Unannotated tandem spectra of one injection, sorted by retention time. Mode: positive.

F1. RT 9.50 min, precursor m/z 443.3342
85.9873 3
443.3361 100

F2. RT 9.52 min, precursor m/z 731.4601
60.0441 34
95.0832 26
109.1002 12
134.9811 52
156.9631 70
184.1223 15
301.2114 79
303.6921 14
325.2107 19
385.1297 12
429.2381 22
451.2188 33
453.2384 38
469.2278 15
475.2171 60
475.3273 9
598.0814 7
731.4610 100

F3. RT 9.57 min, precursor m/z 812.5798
60.0441 48
101.0737 3
102.0911 100
812.5782 26

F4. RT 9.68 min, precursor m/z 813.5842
60.0439 48
102.0907 100
102.1399 3
103.0936 15
813.5846 28

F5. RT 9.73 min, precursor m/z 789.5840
60.0441 100
60.0824 4
61.0476 9
88.0754 4
102.0913 94
102.1394 3
103.0944 16

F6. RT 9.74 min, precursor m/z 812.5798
60.0439 36
102.0910 100
812.5803 19

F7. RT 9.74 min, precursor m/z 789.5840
60.0437 43
61.0472 7
88.0754 5
102.0911 100
102.1292 5
103.0937 12
789.5831 23

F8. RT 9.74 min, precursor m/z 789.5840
60.0438 79
60.0819 3
61.0473 3
69.0429 4
88.0750 2
102.0908 100
102.1410 3
103.0940 13
104.0975 3

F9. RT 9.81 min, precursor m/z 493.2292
100.0768 35
124.9360 100
124.9790 3
155.0178 7
156.9634 37
157.1806 11
210.9349 19
210.9547 5
213.8976 20
214.0641 28
461.2021 41
461.4101 2
462.1899 22

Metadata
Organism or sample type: Thapsia garganica
Preparation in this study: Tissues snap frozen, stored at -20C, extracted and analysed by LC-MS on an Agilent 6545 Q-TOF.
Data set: Thapsia Chemical Defense
MassIVE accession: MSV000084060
